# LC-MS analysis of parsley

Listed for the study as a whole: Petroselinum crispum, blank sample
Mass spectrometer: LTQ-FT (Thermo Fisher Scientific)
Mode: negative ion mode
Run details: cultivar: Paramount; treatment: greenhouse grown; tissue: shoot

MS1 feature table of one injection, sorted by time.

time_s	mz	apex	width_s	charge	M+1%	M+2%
2747	815.253	3.9e4	11	-	-	-
2747	1120.623	3.6e4	60	-	-	-
2747	562.077	3.6e4	56	-	-	-
2747	817.260	3.5e4	9	-	-	-
2747	560.325	3.4e4	78	-	-	-
2747	1124.126	3.4e4	58	-	-	-
2747	875.321	3.3e4	18	1	51	-
2747	847.077	3.2e4	55	-	-	-
2747	1133.412	2.8e4	9	1	63	-
2747	675.756	2.7e4	56	-	-	-
2747	846.080	2.6e4	58	-	-	-
2747	482.105	2.5e4	47	-	-	-
2747	479.853	2.4e4	53	-	-	-
2747	839.170	2.3e4	78	-	-	-
2747	1348.936	2.2e4	51	-	-	-
2747	841.133	1.9e4	69	-	-	-
2747	1260.301	1.8e4	13	-	-	-
2749	887.319	9.3e4	18	1	52	-
2749	581.601	7.4e4	13	-	-	-
2749	526.215	6.7e4	11	-	-	-
2749	650.026	6.1e4	11	-	-	-
2749	469.125	5.9e4	24	-	-	-
2749	614.746	5.4e4	56	-	-	-
2749	613.915	5.3e4	13	-	-	-
2749	736.696	4.9e4	22	-	-	-
2749	480.458	4.8e4	11	-	-	-
2749	509.225	4.2e4	13	-	-	-
2749	552.527	4.0e4	24	-	-	-
2749	1387.345	3.4e4	7	-	-	-
2749	748.650	3.3e4	56	-	-	-
2749	481.137	3.1e4	60	-	-	-
2749	442.022	3.0e4	11	-	-	-
2749	673.226	2.9e4	53	-	-	-
2749	850.030	2.9e4	22	-	-	-
2749	610.571	2.8e4	58	-	-	-
2749	409.280	2.8e4	15	-	-	-
2749	975.204	2.7e4	14	-	-	-
2749	789.314	2.5e4	9	-	-	-
2749	613.696	2.2e4	27	-	-	-
2749	615.798	2.1e4	58	-	-	-
2749	502.296	2.1e4	23	-	-	-
2749	334.867	1.8e4	11	-	-	-
2751	526.208	5.1e4	13	-	-	-
2751	1316.364	4.8e4	9	-	-	-
2751	1286.339	4.4e4	9	1	79	-
2751	973.393	3.1e4	13	-	-	-
2751	915.351	2.5e4	13	-	-	-
2753	769.191	7.3e4	32	2	89	-
2753	549.256	5.0e4	16	1	18	-
2753	1472.054	3.1e4	12	3	161	-
2753	503.250	2.1e4	12	-	-	-
2753	1284.676	2.0e4	21	-	-	-
2755	1453.041	3.5e4	7	1	79	-
2755	1169.335	2.9e4	21	-	-	-
2755	1452.704	2.9e4	19	-	-	-
2755	1453.375	2.8e4	25	3	158	-
2758	1316.008	7.1e4	25	-	-	-
2758	982.330	2.9e4	42	-	-	-
2761	1130.296	7.5e4	29	-	-	-
2761	581.576	3.5e4	12	-	-	-
2761	1129.794	3.0e4	27	-	-	-
2761	1381.188	2.7e4	19	-	-	-
2763	626.136	7.5e4	27	1	35	-
2763	1175.301	5.7e4	27	-	-	-
2763	526.201	4.9e4	14	-	-	-
2763	480.446	3.7e4	40	-	-	-
2763	564.132	3.3e4	17	-	-	-
2763	599.117	2.9e4	33	1	27	35
2763	605.188	2.8e4	19	-	-	-
2763	1170.338	1.9e4	19	-	-	-
2763	502.286	1.8e4	39	-	-	-
2765	863.320	7.5e4	16	1	49	-
2765	1316.341	6.4e4	25	1	15	-
2765	669.240	5.9e4	23	1	47	-
2765	431.156	4.6e4	18	-	-	-
2765	613.903	4.2e4	38	-	-	-
2765	1315.338	3.6e4	25	3	191	-
2765	1316.676	3.4e4	25	-	-	-
2765	1317.010	1.8e4	20	-	-	-
2768	899.283	3.5e4	23	1	49	-
2768	1460.062	2.5e4	13	-	-	-
2768	1459.727	2.4e4	7	1	48	-
2768	931.253	2.1e4	23	-	-	-
2770	581.596	6.2e4	19	-	-	-
2770	1343.372	6.2e4	15	2	121	-
2770	526.213	5.0e4	8	-	-	-
2770	650.019	4.5e4	50	-	-	-
2770	1061.298	3.8e4	27	2	95	-
2770	736.680	3.8e4	34	-	-	-
2770	895.381	3.6e4	10	1	31	-
2770	613.913	3.5e4	26	-	-	-
2770	552.524	3.0e4	13	-	-	-
2770	442.019	2.3e4	13	-	-	-
2770	1409.289	2.3e4	23	2	127	-
2770	841.407	2.2e4	15	1	66	-
2770	1125.886	2.2e4	62	-	-	-
2770	1176.305	1.9e4	25	-	-	-
2772	1411.871	6.1e4	29	-	-	-
2772	1053.348	4.0e4	18	1	41	-
2772	909.258	3.3e4	13	1	51	-
